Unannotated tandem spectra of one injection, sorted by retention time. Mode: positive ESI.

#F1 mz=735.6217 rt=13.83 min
-----
moz=121.105 relInt=12,
moz=150.128 relInt=46,
moz=164.153 relInt=16,
moz=172.117 relInt=14,
moz=173.078 relInt=51,
moz=173.120 relInt=13,
moz=184.073 relInt=50,
moz=185.075 relInt=15,
moz=196.250 relInt=14,
moz=201.139 relInt=13,
moz=279.073 relInt=13,
moz=563.499 relInt=18,
moz=592.598 relInt=12,
moz=666.870 relInt=12,
moz=674.756 relInt=12,
moz=688.181 relInt=12,
moz=732.533 relInt=14,
moz=732.578 relInt=18,
moz=733.543 relInt=14,
moz=733.563 relInt=13,
moz=733.610 relInt=12,
moz=735.616 relInt=100
-----

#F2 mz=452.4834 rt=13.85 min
-----
moz=216.922 relInt=11,
moz=228.230 relInt=8,
moz=229.229 relInt=9,
moz=256.262 relInt=13,
moz=264.132 relInt=8,
moz=284.302 relInt=8,
moz=285.218 relInt=9,
moz=298.167 relInt=7,
moz=298.311 relInt=7,
moz=312.328 relInt=8,
moz=318.993 relInt=10,
moz=391.260 relInt=8,
moz=413.268 relInt=6,
moz=413.340 relInt=7,
moz=426.422 relInt=5,
moz=448.048 relInt=6,
moz=449.211 relInt=7,
moz=450.338 relInt=7,
moz=450.368 relInt=6,
moz=450.419 relInt=15,
moz=450.461 relInt=9,
moz=452.482 relInt=100
-----

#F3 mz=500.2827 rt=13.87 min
-----
moz=120.971 relInt=4,
moz=158.962 relInt=9,
moz=210.186 relInt=5,
moz=213.079 relInt=4,
moz=226.954 relInt=8,
moz=227.948 relInt=4,
moz=241.240 relInt=5,
moz=282.161 relInt=5,
moz=310.309 relInt=12,
moz=318.024 relInt=5,
moz=362.934 relInt=7,
moz=418.276 relInt=6,
moz=459.330 relInt=6,
moz=460.316 relInt=5,
moz=461.337 relInt=30,
moz=462.352 relInt=5,
moz=463.354 relInt=7,
moz=496.572 relInt=9,
moz=497.574 relInt=15,
moz=498.403 relInt=6,
moz=498.486 relInt=6,
moz=500.282 relInt=100
-----

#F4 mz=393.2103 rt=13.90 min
-----
moz=67.981 relInt=4,
moz=106.063 relInt=7,
moz=118.071 relInt=8,
moz=134.094 relInt=33,
moz=135.096 relInt=8,
moz=186.999 relInt=10,
moz=226.951 relInt=8,
moz=236.142 relInt=8,
moz=250.158 relInt=4,
moz=318.134 relInt=6,
moz=322.251 relInt=21,
moz=323.265 relInt=16,
moz=324.262 relInt=15,
moz=351.238 relInt=7,
moz=354.977 relInt=5,
moz=360.171 relInt=7,
moz=373.292 relInt=6,
moz=389.868 relInt=5,
moz=390.296 relInt=6,
moz=393.209 relInt=100
-----

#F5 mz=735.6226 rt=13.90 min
-----
moz=95.089 relInt=13,
moz=150.129 relInt=27,
moz=151.132 relInt=28,
moz=157.149 relInt=15,
moz=158.968 relInt=13,
moz=173.077 relInt=71,
moz=174.109 relInt=17,
moz=184.074 relInt=100,
moz=204.094 relInt=15,
moz=226.948 relInt=14,
moz=236.053 relInt=16,
moz=362.944 relInt=14,
moz=430.916 relInt=19,
moz=467.119 relInt=15,
moz=563.506 relInt=22,
moz=564.512 relInt=28,
moz=583.348 relInt=15,
moz=732.374 relInt=15,
moz=732.565 relInt=33,
moz=732.642 relInt=24,
moz=733.574 relInt=33,
moz=735.615 relInt=78
-----

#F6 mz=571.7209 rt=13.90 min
-----
moz=150.128 relInt=37,
moz=151.132 relInt=26,
moz=164.140 relInt=15,
moz=283.278 relInt=15,
moz=302.212 relInt=17,
moz=311.313 relInt=22,
moz=330.198 relInt=14,
moz=437.916 relInt=15,
moz=503.377 relInt=20,
moz=528.359 relInt=14,
moz=530.438 relInt=18,
moz=530.524 relInt=35,
moz=531.532 relInt=17,
moz=532.534 relInt=16,
moz=532.608 relInt=15,
moz=546.215 relInt=16,
moz=565.277 relInt=16,
moz=568.493 relInt=24,
moz=569.457 relInt=17,
moz=569.589 relInt=17,
moz=570.023 relInt=18,
moz=571.715 relInt=100
-----

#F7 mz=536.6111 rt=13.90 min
-----
moz=121.102 relInt=10,
moz=150.130 relInt=9,
moz=151.137 relInt=11,
moz=173.107 relInt=11,
moz=255.936 relInt=9,
moz=256.262 relInt=21,
moz=265.959 relInt=8,
moz=282.321 relInt=9,
moz=284.298 relInt=14,
moz=284.324 relInt=10,
moz=339.374 relInt=9,
moz=348.149 relInt=9,
moz=479.332 relInt=10,
moz=492.545 relInt=27,
moz=493.553 relInt=13,
moz=533.343 relInt=9,
moz=533.485 relInt=15,
moz=534.391 relInt=13,
moz=534.510 relInt=10,
moz=534.565 relInt=14,
moz=534.601 relInt=10,
moz=536.606 relInt=100
-----

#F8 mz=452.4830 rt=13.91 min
-----
moz=116.106 relInt=3,
moz=130.123 relInt=3,
moz=200.206 relInt=6,
moz=214.253 relInt=3,
moz=215.210 relInt=5,
moz=218.204 relInt=6,
moz=228.231 relInt=13,
moz=228.266 relInt=5,
moz=230.240 relInt=5,
moz=243.939 relInt=4,
moz=256.259 relInt=11,
moz=260.168 relInt=5,
moz=280.028 relInt=4,
moz=299.305 relInt=3,
moz=381.286 relInt=4,
moz=405.375 relInt=4,
moz=407.345 relInt=3,
moz=422.441 relInt=5,
moz=449.401 relInt=3,
moz=450.341 relInt=4,
moz=450.400 relInt=11,
moz=452.482 relInt=100
-----

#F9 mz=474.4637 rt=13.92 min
-----
moz=115.056 relInt=5,
moz=134.997 relInt=4,
moz=150.138 relInt=4,
moz=154.011 relInt=4,
moz=156.095 relInt=5,
moz=173.113 relInt=5,
moz=194.014 relInt=5,
moz=199.179 relInt=3,
moz=200.954 relInt=4,
moz=226.966 relInt=4,
moz=256.263 relInt=5,
moz=309.958 relInt=4,
moz=310.310 relInt=100,
moz=311.313 relInt=17,
moz=331.961 relInt=4,
moz=336.947 relInt=7,
moz=431.045 relInt=4,
moz=431.252 relInt=4,
moz=431.329 relInt=3,
moz=433.346 relInt=4,
moz=472.409 relInt=4,
moz=474.463 relInt=16
-----

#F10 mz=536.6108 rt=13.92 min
-----
moz=116.049 relInt=12,
moz=145.109 relInt=14,
moz=150.126 relInt=34,
moz=172.113 relInt=31,
moz=175.026 relInt=12,
moz=240.230 relInt=12,
moz=255.302 relInt=14,
moz=256.264 relInt=34,
moz=265.962 relInt=12,
moz=274.274 relInt=15,
moz=282.324 relInt=18,
moz=284.295 relInt=35,
moz=309.278 relInt=22,
moz=396.259 relInt=13,
moz=492.548 relInt=35,
moz=496.382 relInt=12,
moz=520.548 relInt=12,
moz=534.495 relInt=17,
moz=534.540 relInt=14,
moz=534.556 relInt=12,
moz=534.952 relInt=12,
moz=536.604 relInt=100
-----

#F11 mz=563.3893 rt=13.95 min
-----
moz=150.123 relInt=22,
moz=202.986 relInt=14,
moz=233.112 relInt=15,
moz=247.826 relInt=15,
moz=248.158 relInt=15,
moz=267.174 relInt=16,
moz=282.279 relInt=81,
moz=283.281 relInt=17,
moz=287.192 relInt=15,
moz=300.289 relInt=27,
moz=306.202 relInt=30,
moz=310.311 relInt=100,
moz=322.311 relInt=17,
moz=328.316 relInt=27,
moz=342.715 relInt=15,
moz=351.241 relInt=15,
moz=447.299 relInt=25,
moz=467.807 relInt=15,
moz=548.583 relInt=15,
moz=560.500 relInt=18,
moz=561.374 relInt=22,
moz=561.499 relInt=33
-----

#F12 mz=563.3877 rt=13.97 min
-----
moz=117.090 relInt=22,
moz=215.142 relInt=31,
moz=226.951 relInt=21,
moz=228.821 relInt=37,
moz=247.829 relInt=49,
moz=267.177 relInt=22,
moz=282.282 relInt=100,
moz=283.276 relInt=20,
moz=286.853 relInt=22,
moz=300.289 relInt=31,
moz=302.212 relInt=18,
moz=302.705 relInt=20,
moz=305.867 relInt=32,
moz=310.309 relInt=79,
moz=322.313 relInt=19,
moz=351.723 relInt=17,
moz=380.246 relInt=22,
moz=430.916 relInt=19,
moz=516.351 relInt=18,
moz=560.512 relInt=19,
moz=561.391 relInt=28,
moz=561.503 relInt=26
-----

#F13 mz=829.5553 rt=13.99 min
-----
moz=150.126 relInt=31,
moz=151.131 relInt=23,
moz=157.100 relInt=22,
moz=186.123 relInt=29,
moz=217.103 relInt=37,
moz=226.950 relInt=26,
moz=265.969 relInt=19,
moz=273.179 relInt=22,
moz=302.194 relInt=20,
moz=331.233 relInt=21,
moz=371.226 relInt=20,
moz=389.245 relInt=29,
moz=447.292 relInt=32,
moz=534.375 relInt=26,
moz=563.384 relInt=21,
moz=619.397 relInt=19,
moz=679.453 relInt=23,
moz=689.621 relInt=30,
moz=739.159 relInt=24,
moz=795.541 relInt=23,
moz=826.709 relInt=20,
moz=829.552 relInt=100
-----

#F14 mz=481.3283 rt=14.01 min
-----
moz=116.055 relInt=14,
moz=172.117 relInt=12,
moz=216.919 relInt=13,
moz=217.116 relInt=14,
moz=225.150 relInt=12,
moz=228.236 relInt=12,
moz=240.228 relInt=13,
moz=242.251 relInt=26,
moz=259.152 relInt=11,
moz=310.300 relInt=13,
moz=311.313 relInt=11,
moz=354.197 relInt=12,
moz=379.376 relInt=15,
moz=407.197 relInt=11,
moz=443.330 relInt=20,
moz=478.444 relInt=16,
moz=478.526 relInt=12,
moz=479.309 relInt=12,
moz=479.342 relInt=21,
moz=479.396 relInt=18,
moz=479.449 relInt=14,
moz=481.325 relInt=100
-----

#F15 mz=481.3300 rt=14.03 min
-----
moz=170.124 relInt=10,
moz=172.118 relInt=18,
moz=173.076 relInt=10,
moz=195.125 relInt=9,
moz=216.925 relInt=10,
moz=217.103 relInt=16,
moz=226.955 relInt=9,
moz=230.188 relInt=10,
moz=240.231 relInt=10,
moz=243.222 relInt=12,
moz=281.155 relInt=9,
moz=311.330 relInt=10,
moz=354.189 relInt=14,
moz=440.382 relInt=10,
moz=441.310 relInt=19,
moz=443.324 relInt=21,
moz=461.338 relInt=10,
moz=478.429 relInt=18,
moz=478.439 relInt=23,
moz=479.349 relInt=10,
moz=479.386 relInt=13,
moz=481.329 relInt=100
-----

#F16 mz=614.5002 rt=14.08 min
-----
moz=135.006 relInt=7,
moz=150.126 relInt=6,
moz=150.192 relInt=6,
moz=173.075 relInt=6,
moz=201.125 relInt=6,
moz=216.925 relInt=6,
moz=282.280 relInt=14,
moz=298.260 relInt=8,
moz=301.292 relInt=7,
moz=310.308 relInt=10,
moz=312.327 relInt=100,
moz=313.330 relInt=16,
moz=330.212 relInt=7,
moz=341.206 relInt=7,
moz=352.899 relInt=10,
moz=422.077 relInt=6,
moz=445.793 relInt=7,
moz=611.211 relInt=6,
moz=611.438 relInt=11,
moz=612.445 relInt=15,
moz=612.546 relInt=12,
moz=614.501 relInt=74
-----

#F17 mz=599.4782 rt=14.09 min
-----
moz=150.130 relInt=28,
moz=158.963 relInt=14,
moz=226.953 relInt=23,
moz=254.276 relInt=13,
moz=284.295 relInt=37,
moz=310.183 relInt=13,
moz=312.321 relInt=14,
moz=329.164 relInt=14,
moz=555.457 relInt=16,
moz=557.494 relInt=14,
moz=558.559 relInt=14,
moz=559.568 relInt=17,
moz=562.418 relInt=14,
moz=571.493 relInt=13,
moz=573.874 relInt=13,
moz=596.525 relInt=17,
moz=596.597 relInt=33,
moz=597.384 relInt=24,
moz=597.462 relInt=28,
moz=597.503 relInt=13,
moz=597.872 relInt=13,
moz=599.483 relInt=100
-----

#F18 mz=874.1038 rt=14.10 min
-----
moz=137.119 relInt=8,
moz=150.128 relInt=11,
moz=160.969 relInt=8,
moz=186.121 relInt=12,
moz=187.144 relInt=7,
moz=189.166 relInt=8,
moz=196.116 relInt=11,
moz=226.950 relInt=9,
moz=233.918 relInt=8,
moz=294.987 relInt=10,
moz=358.153 relInt=8,
moz=362.922 relInt=9,
moz=678.593 relInt=8,
moz=706.941 relInt=8,
moz=736.614 relInt=8,
moz=752.563 relInt=8,
moz=844.572 relInt=16,
moz=845.076 relInt=15,
moz=870.547 relInt=13,
moz=871.704 relInt=12,
moz=872.603 relInt=9,
moz=874.104 relInt=100
-----

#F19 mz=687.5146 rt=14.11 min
-----
moz=135.103 relInt=21,
moz=150.126 relInt=51,
moz=260.072 relInt=17,
moz=263.166 relInt=22,
moz=365.288 relInt=18,
moz=385.011 relInt=17,
moz=480.270 relInt=17,
moz=619.529 relInt=100,
moz=620.534 relInt=28,
moz=626.544 relInt=17,
moz=645.468 relInt=16,
moz=647.342 relInt=18,
moz=647.512 relInt=25,
moz=648.421 relInt=18,
moz=656.397 relInt=21,
moz=684.303 relInt=28,
moz=684.486 relInt=17,
moz=684.555 relInt=17,
moz=684.738 relInt=19,
moz=685.434 relInt=48,
moz=685.593 relInt=23,
moz=685.747 relInt=25
-----

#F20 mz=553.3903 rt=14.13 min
-----
moz=100.112 relInt=9,
moz=136.107 relInt=8,
moz=150.127 relInt=16,
moz=187.146 relInt=9,
moz=189.073 relInt=8,
moz=265.966 relInt=9,
moz=294.324 relInt=11,
moz=310.306 relInt=9,
moz=313.178 relInt=12,
moz=372.965 relInt=10,
moz=450.419 relInt=9,
moz=473.814 relInt=8,
moz=510.979 relInt=9,
moz=511.395 relInt=14,
moz=512.410 relInt=10,
moz=514.187 relInt=9,
moz=515.409 relInt=9,
moz=550.442 relInt=14,
moz=550.536 relInt=12,
moz=550.629 relInt=47,
moz=551.633 relInt=58,
moz=553.387 relInt=100
-----

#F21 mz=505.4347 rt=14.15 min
-----
moz=196.130 relInt=6,
moz=226.948 relInt=6,
moz=255.013 relInt=7,
moz=261.123 relInt=7,
moz=270.316 relInt=6,
moz=310.309 relInt=14,
moz=332.295 relInt=6,
moz=372.996 relInt=7,
moz=376.340 relInt=6,
moz=421.293 relInt=8,
moz=460.963 relInt=6,
moz=461.341 relInt=13,
moz=462.333 relInt=8,
moz=463.356 relInt=26,
moz=465.364 relInt=8,
moz=466.315 relInt=7,
moz=466.364 relInt=7,
moz=502.190 relInt=7,
moz=502.375 relInt=9,
moz=502.408 relInt=10,
moz=503.432 relInt=12,
moz=505.433 relInt=100
-----

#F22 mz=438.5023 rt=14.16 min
-----
moz=95.089 relInt=13,
moz=119.085 relInt=11,
moz=121.100 relInt=11,
moz=129.983 relInt=12,
moz=134.101 relInt=13,
moz=187.108 relInt=13,
moz=214.260 relInt=12,
moz=214.790 relInt=10,
moz=218.110 relInt=15,
moz=232.993 relInt=9,
moz=242.279 relInt=26,
moz=270.971 relInt=9,
moz=370.946 relInt=14,
moz=397.306 relInt=11,
moz=420.276 relInt=11,
moz=420.337 relInt=16,
moz=422.355 relInt=11,
moz=434.374 relInt=11,
moz=436.388 relInt=10,
moz=436.459 relInt=9,
moz=436.500 relInt=11,
moz=438.499 relInt=100
-----

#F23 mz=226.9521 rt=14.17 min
-----
moz=90.973 relInt=49,
moz=97.102 relInt=44,
moz=113.120 relInt=54,
moz=129.144 relInt=49,
moz=137.116 relInt=43,
moz=158.965 relInt=60,
moz=166.156 relInt=36,
moz=167.143 relInt=100,
moz=167.176 relInt=44,
moz=170.151 relInt=53,
moz=184.098 relInt=54,
moz=184.206 relInt=34,
moz=185.108 relInt=26,
moz=210.111 relInt=40,
moz=211.121 relInt=62,
moz=212.121 relInt=44,
moz=212.797 relInt=44,
moz=213.142 relInt=46
-----

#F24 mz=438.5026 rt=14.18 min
-----
moz=125.139 relInt=10,
moz=215.245 relInt=9,
moz=216.922 relInt=7,
moz=218.104 relInt=8,
moz=243.135 relInt=11,
moz=244.216 relInt=7,
moz=246.242 relInt=9,
moz=248.154 relInt=9,
moz=267.291 relInt=7,
moz=269.306 relInt=10,
moz=299.319 relInt=11,
moz=303.230 relInt=8,
moz=304.979 relInt=10,
moz=305.160 relInt=12,
moz=324.336 relInt=9,
moz=328.028 relInt=8,
moz=384.378 relInt=8,
moz=398.430 relInt=7,
moz=421.305 relInt=7,
moz=435.383 relInt=10,
moz=436.309 relInt=7,
moz=438.502 relInt=100
-----

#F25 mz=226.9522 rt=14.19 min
-----
moz=129.163 relInt=42,
moz=149.133 relInt=56,
moz=158.966 relInt=38,
moz=166.161 relInt=52,
moz=167.070 relInt=44,
moz=167.147 relInt=100,
moz=167.178 relInt=47,
moz=186.189 relInt=48,
moz=211.122 relInt=48,
moz=225.135 relInt=45,
moz=225.206 relInt=40
-----

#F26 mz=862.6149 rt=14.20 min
-----
moz=150.128 relInt=100,
moz=151.133 relInt=23,
moz=157.120 relInt=25,
moz=175.134 relInt=33,
moz=216.924 relInt=16,
moz=226.962 relInt=15,
moz=244.166 relInt=33,
moz=273.190 relInt=24,
moz=291.215 relInt=21,
moz=302.206 relInt=19,
moz=331.229 relInt=33,
moz=360.248 relInt=19,
moz=389.278 relInt=27,
moz=418.289 relInt=22,
moz=476.838 relInt=17,
moz=505.329 relInt=24,
moz=679.465 relInt=20,
moz=795.540 relInt=15,
moz=859.073 relInt=25,
moz=859.595 relInt=29,
moz=860.592 relInt=17,
moz=862.625 relInt=61
-----

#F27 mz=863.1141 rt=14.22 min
-----
moz=150.128 relInt=100,
moz=151.129 relInt=22,
moz=215.141 relInt=18,
moz=226.947 relInt=19,
moz=273.183 relInt=17,
moz=302.205 relInt=35,
moz=331.232 relInt=14,
moz=360.250 relInt=20,
moz=389.266 relInt=26,
moz=398.287 relInt=14,
moz=418.289 relInt=29,
moz=505.342 relInt=17,
moz=563.386 relInt=27,
moz=621.417 relInt=18,
moz=737.484 relInt=28,
moz=738.505 relInt=21,
moz=795.569 relInt=23,
moz=859.081 relInt=23,
moz=859.649 relInt=21,
moz=860.070 relInt=28,
moz=861.566 relInt=14,
moz=863.113 relInt=30
-----

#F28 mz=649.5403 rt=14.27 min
-----
moz=150.130 relInt=9,
moz=158.967 relInt=20,
moz=172.114 relInt=14,
moz=200.956 relInt=9,
moz=264.264 relInt=13,
moz=323.257 relInt=10,
moz=430.920 relInt=9,
moz=433.363 relInt=8,
moz=535.324 relInt=9,
moz=590.740 relInt=9,
moz=606.399 relInt=9,
moz=607.510 relInt=9,
moz=646.464 relInt=10,
moz=646.523 relInt=11,
moz=646.622 relInt=11,
moz=647.444 relInt=18,
moz=647.466 relInt=11,
moz=647.482 relInt=14,
moz=647.533 relInt=21,
moz=647.638 relInt=16,
moz=647.950 relInt=9,
moz=649.538 relInt=100
-----

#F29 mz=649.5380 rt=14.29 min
-----
moz=135.009 relInt=10,
moz=136.116 relInt=10,
moz=150.128 relInt=86,
moz=150.959 relInt=10,
moz=151.134 relInt=13,
moz=243.952 relInt=11,
moz=264.266 relInt=16,
moz=283.258 relInt=20,
moz=295.955 relInt=14,
moz=323.267 relInt=17,
moz=362.198 relInt=11,
moz=447.907 relInt=16,
moz=535.358 relInt=12,
moz=607.497 relInt=11,
moz=611.433 relInt=11,
moz=632.617 relInt=14,
moz=646.504 relInt=10,
moz=646.630 relInt=12,
moz=647.441 relInt=23,
moz=647.522 relInt=15,
moz=647.638 relInt=12,
moz=649.536 relInt=100
-----

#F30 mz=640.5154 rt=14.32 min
-----
moz=150.129 relInt=25,
moz=151.131 relInt=16,
moz=338.340 relInt=100,
moz=339.345 relInt=37,
moz=346.261 relInt=18,
moz=423.980 relInt=14,
moz=444.277 relInt=16,
moz=551.495 relInt=17,
moz=572.515 relInt=17,
moz=573.582 relInt=15,
moz=581.599 relInt=17,
moz=597.491 relInt=21,
moz=598.328 relInt=17,
moz=599.475 relInt=36,
moz=599.609 relInt=14,
moz=600.495 relInt=24,
moz=620.629 relInt=16,
moz=638.497 relInt=14,
moz=638.518 relInt=26,
moz=638.561 relInt=21,
moz=638.673 relInt=15,
moz=640.516 relInt=85
-----

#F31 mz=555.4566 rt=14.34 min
-----
moz=150.129 relInt=4,
moz=158.963 relInt=5,
moz=216.921 relInt=11,
moz=226.223 relInt=5,
moz=226.953 relInt=10,
moz=254.282 relInt=6,
moz=256.261 relInt=4,
moz=282.318 relInt=5,
moz=296.900 relInt=5,
moz=300.998 relInt=5,
moz=352.286 relInt=5,
moz=464.529 relInt=5,
moz=490.948 relInt=5,
moz=515.220 relInt=4,
moz=517.432 relInt=6,
moz=518.437 relInt=5,
moz=552.541 relInt=7,
moz=552.604 relInt=7,
moz=553.431 relInt=9,
moz=553.532 relInt=5,
moz=553.603 relInt=8,
moz=555.456 relInt=100
-----

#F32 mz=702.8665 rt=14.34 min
-----
moz=133.101 relInt=19,
moz=136.111 relInt=15,
moz=140.033 relInt=15,
moz=141.992 relInt=17,
moz=150.129 relInt=62,
moz=158.964 relInt=41,
moz=217.105 relInt=100,
moz=218.106 relInt=29,
moz=226.950 relInt=32,
moz=279.246 relInt=17,
moz=384.139 relInt=15,
moz=420.904 relInt=14,
moz=430.910 relInt=21,
moz=495.895 relInt=16,
moz=498.894 relInt=21,
moz=563.531 relInt=29,
moz=647.448 relInt=21,
moz=699.009 relInt=25,
moz=699.650 relInt=21,
moz=700.394 relInt=18,
moz=700.492 relInt=29,
moz=700.655 relInt=24
-----

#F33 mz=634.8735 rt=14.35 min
-----
moz=116.054 relInt=3,
moz=135.107 relInt=3,
moz=150.128 relInt=100,
moz=151.131 relInt=15,
moz=158.963 relInt=5,
moz=172.118 relInt=4,
moz=216.942 relInt=3,
moz=226.955 relInt=15,
moz=362.924 relInt=10,
moz=365.337 relInt=3,
moz=398.248 relInt=4,
moz=402.220 relInt=3,
moz=430.912 relInt=6,
moz=487.325 relInt=4,
moz=590.062 relInt=4,
moz=590.405 relInt=4,
moz=590.734 relInt=4,
moz=593.453 relInt=4,
moz=595.480 relInt=3,
moz=597.446 relInt=4,
moz=631.612 relInt=3,
moz=632.605 relInt=6
-----

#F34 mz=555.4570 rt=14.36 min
-----
moz=95.087 relInt=9,
moz=226.954 relInt=9,
moz=236.056 relInt=9,
moz=282.277 relInt=10,
moz=284.334 relInt=10,
moz=284.999 relInt=10,
moz=294.935 relInt=9,
moz=350.246 relInt=11,
moz=383.360 relInt=10,
moz=388.278 relInt=11,
moz=420.892 relInt=10,
moz=422.883 relInt=9,
moz=496.990 relInt=10,
moz=513.393 relInt=12,
moz=515.419 relInt=11,
moz=548.385 relInt=11,
moz=552.547 relInt=17,
moz=552.613 relInt=20,
moz=553.295 relInt=17,
moz=553.413 relInt=12,
moz=553.623 relInt=23,
moz=555.451 relInt=100
-----

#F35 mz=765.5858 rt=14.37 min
-----
moz=117.061 relInt=13,
moz=140.146 relInt=13,
moz=150.126 relInt=27,
moz=184.071 relInt=11,
moz=203.057 relInt=12,
moz=218.102 relInt=12,
moz=226.953 relInt=11,
moz=356.058 relInt=12,
moz=423.161 relInt=13,
moz=463.886 relInt=11,
moz=471.340 relInt=12,
moz=495.852 relInt=11,
moz=557.384 relInt=14,
moz=727.490 relInt=25,
moz=761.571 relInt=19,
moz=762.596 relInt=23,
moz=763.577 relInt=28,
moz=763.618 relInt=15,
moz=763.660 relInt=31,
moz=763.840 relInt=22,
moz=764.033 relInt=12,
moz=765.578 relInt=100
-----

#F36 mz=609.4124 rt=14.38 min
-----
moz=150.126 relInt=57,
moz=156.132 relInt=16,
moz=200.953 relInt=29,
moz=305.984 relInt=15,
moz=312.229 relInt=14,
moz=319.124 relInt=14,
moz=336.925 relInt=18,
moz=356.982 relInt=15,
moz=377.189 relInt=18,
moz=404.913 relInt=14,
moz=472.903 relInt=20,
moz=551.366 relInt=15,
moz=566.308 relInt=14,
moz=571.493 relInt=23,
moz=590.063 relInt=14,
moz=590.392 relInt=16,
moz=590.468 relInt=16,
moz=606.442 relInt=13,
moz=606.624 relInt=15,
moz=607.494 relInt=22,
moz=607.603 relInt=36,
moz=609.409 relInt=100
-----

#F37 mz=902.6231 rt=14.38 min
-----
moz=150.128 relInt=13,
moz=158.962 relInt=14,
moz=173.073 relInt=12,
moz=226.948 relInt=22,
moz=268.099 relInt=12,
moz=270.981 relInt=15,
moz=322.236 relInt=11,
moz=362.923 relInt=16,
moz=474.942 relInt=11,
moz=494.575 relInt=12,
moz=527.882 relInt=12,
moz=557.886 relInt=12,
moz=619.405 relInt=13,
moz=765.586 relInt=20,
moz=766.589 relInt=23,
moz=861.708 relInt=12,
moz=898.758 relInt=14,
moz=899.646 relInt=13,
moz=899.755 relInt=22,
moz=900.492 relInt=11,
moz=900.730 relInt=20,
moz=902.621 relInt=100
-----

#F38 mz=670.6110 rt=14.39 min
-----
moz=136.108 relInt=32,
moz=137.115 relInt=19,
moz=150.127 relInt=96,
moz=151.134 relInt=28,
moz=189.161 relInt=18,
moz=190.145 relInt=17,
moz=218.919 relInt=26,
moz=226.951 relInt=28,
moz=228.236 relInt=47,
moz=296.139 relInt=17,
moz=312.300 relInt=23,
moz=367.283 relInt=20,
moz=539.607 relInt=19,
moz=567.261 relInt=17,
moz=602.464 relInt=17,
moz=603.549 relInt=17,
moz=629.467 relInt=24,
moz=667.446 relInt=17,
moz=667.602 relInt=17,
moz=668.484 relInt=26,
moz=668.638 relInt=30,
moz=670.614 relInt=100
-----

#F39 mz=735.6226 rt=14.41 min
-----
moz=150.127 relInt=100,
moz=151.132 relInt=16,
moz=157.138 relInt=17,
moz=173.078 relInt=19,
moz=189.139 relInt=16,
moz=204.082 relInt=16,
moz=217.203 relInt=16,
moz=226.956 relInt=22,
moz=228.239 relInt=20,
moz=255.923 relInt=16,
moz=261.132 relInt=20,
moz=313.324 relInt=16,
moz=362.921 relInt=16,
moz=444.327 relInt=18,
moz=495.323 relInt=16,
moz=563.503 relInt=22,
moz=564.505 relInt=19,
moz=670.613 relInt=18,
moz=732.570 relInt=17,
moz=732.839 relInt=23,
moz=733.609 relInt=35,
moz=735.621 relInt=81
-----

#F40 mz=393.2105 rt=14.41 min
-----
moz=93.069 relInt=11,
moz=131.069 relInt=10,
moz=143.047 relInt=5,
moz=150.126 relInt=8,
moz=158.962 relInt=9,
moz=160.971 relInt=8,
moz=172.176 relInt=6,
moz=226.952 relInt=11,
moz=227.963 relInt=4,
moz=228.233 relInt=10,
moz=264.267 relInt=10,
moz=265.959 relInt=8,
moz=319.317 relInt=5,
moz=379.163 relInt=5,
moz=387.999 relInt=4,
moz=391.217 relInt=10,
moz=391.316 relInt=6,
moz=391.382 relInt=7,
moz=393.210 relInt=100
-----

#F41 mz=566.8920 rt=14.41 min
-----
moz=87.877 relInt=16,
moz=149.018 relInt=17,
moz=158.962 relInt=100,
moz=172.116 relInt=20,
moz=184.890 relInt=16,
moz=211.203 relInt=16,
moz=226.950 relInt=32,
moz=282.274 relInt=22,
moz=282.324 relInt=16,
moz=293.235 relInt=16,
moz=294.933 relInt=22,
moz=362.926 relInt=96,
moz=430.914 relInt=54,
moz=465.524 relInt=16,
moz=522.474 relInt=15,
moz=524.224 relInt=22,
moz=525.432 relInt=20,
moz=527.413 relInt=15,
moz=529.444 relInt=17,
moz=564.470 relInt=21,
moz=564.550 relInt=21,
moz=565.314 relInt=18
-----

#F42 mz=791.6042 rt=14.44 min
-----
moz=111.116 relInt=17,
moz=150.127 relInt=31,
moz=172.118 relInt=17,
moz=173.081 relInt=15,
moz=184.072 relInt=30,
moz=195.008 relInt=16,
moz=217.100 relInt=25,
moz=226.957 relInt=16,
moz=256.260 relInt=14,
moz=291.242 relInt=17,
moz=330.317 relInt=16,
moz=417.132 relInt=14,
moz=445.171 relInt=16,
moz=487.338 relInt=16,
moz=488.336 relInt=16,
moz=503.426 relInt=14,
moz=509.346 relInt=16,
moz=557.280 relInt=13,
moz=585.912 relInt=14,
moz=590.299 relInt=13,
moz=747.635 relInt=17,
moz=791.599 relInt=100
-----

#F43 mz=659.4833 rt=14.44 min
-----
moz=97.106 relInt=14,
moz=150.128 relInt=83,
moz=151.134 relInt=16,
moz=157.123 relInt=14,
moz=200.200 relInt=12,
moz=215.955 relInt=13,
moz=226.957 relInt=21,
moz=264.258 relInt=12,
moz=343.164 relInt=12,
moz=356.268 relInt=12,
moz=373.196 relInt=12,
moz=523.365 relInt=11,
moz=591.494 relInt=100,
moz=592.492 relInt=24,
moz=598.494 relInt=12,
moz=599.527 relInt=13,
moz=614.333 relInt=13,
moz=619.247 relInt=13,
moz=619.479 relInt=13,
moz=657.431 relInt=15,
moz=657.602 relInt=14,
moz=659.484 relInt=35
-----

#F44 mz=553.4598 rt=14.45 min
-----
moz=103.874 relInt=8,
moz=116.053 relInt=6,
moz=136.118 relInt=8,
moz=158.965 relInt=6,
moz=215.178 relInt=5,
moz=235.146 relInt=6,
moz=254.283 relInt=10,
moz=282.322 relInt=9,
moz=295.262 relInt=7,
moz=297.343 relInt=6,
moz=352.908 relInt=6,
moz=389.200 relInt=6,
moz=420.890 relInt=12,
moz=420.945 relInt=6,
moz=464.499 relInt=7,
moz=477.464 relInt=6,
moz=510.470 relInt=6,
moz=550.376 relInt=6,
moz=550.626 relInt=47,
moz=551.529 relInt=6,
moz=551.629 relInt=39,
moz=553.458 relInt=100
-----

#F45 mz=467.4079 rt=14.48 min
-----
moz=124.896 relInt=16,
moz=132.993 relInt=11,
moz=215.184 relInt=10,
moz=226.948 relInt=14,
moz=262.872 relInt=17,
moz=262.949 relInt=9,
moz=264.857 relInt=10,
moz=265.980 relInt=14,
moz=310.320 relInt=10,
moz=322.325 relInt=15,
moz=330.042 relInt=12,
moz=335.062 relInt=11,
moz=362.918 relInt=11,
moz=399.368 relInt=11,
moz=423.366 relInt=12,
moz=425.153 relInt=14,
moz=465.155 relInt=10,
moz=465.222 relInt=12,
moz=465.280 relInt=12,
moz=465.333 relInt=21,
moz=465.430 relInt=9,
moz=467.407 relInt=100
-----

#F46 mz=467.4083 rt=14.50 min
-----
moz=103.054 relInt=15,
moz=120.984 relInt=13,
moz=150.128 relInt=9,
moz=156.082 relInt=13,
moz=158.965 relInt=12,
moz=187.955 relInt=13,
moz=226.951 relInt=12,
moz=241.267 relInt=14,
moz=243.936 relInt=10,
moz=254.257 relInt=12,
moz=265.959 relInt=11,
moz=423.362 relInt=9,
moz=425.165 relInt=10,
moz=429.275 relInt=10,
moz=433.151 relInt=11,
moz=441.400 relInt=10,
moz=464.422 relInt=13,
moz=464.519 relInt=12,
moz=465.237 relInt=16,
moz=465.303 relInt=12,
moz=465.430 relInt=12,
moz=467.406 relInt=100
-----

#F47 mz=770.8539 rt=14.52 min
-----
moz=120.968 relInt=5,
moz=135.104 relInt=8,
moz=136.113 relInt=5,
moz=146.982 relInt=10,
moz=150.128 relInt=59,
moz=151.130 relInt=11,
moz=158.964 relInt=57,
moz=167.978 relInt=13,
moz=172.113 relInt=5,
moz=184.074 relInt=33,
moz=185.077 relInt=5,
moz=185.991 relInt=8,
moz=216.920 relInt=8,
moz=226.953 relInt=100,
moz=227.955 relInt=8,
moz=235.094 relInt=6,
moz=362.923 relInt=8,
moz=498.894 relInt=10,
moz=566.891 relInt=5,
moz=702.643 relInt=5,
moz=731.498 relInt=6,
moz=767.509 relInt=7
-----

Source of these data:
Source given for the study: mixed oral bacterial isolates
Instrument: maXis
Material: biofilm extract
Data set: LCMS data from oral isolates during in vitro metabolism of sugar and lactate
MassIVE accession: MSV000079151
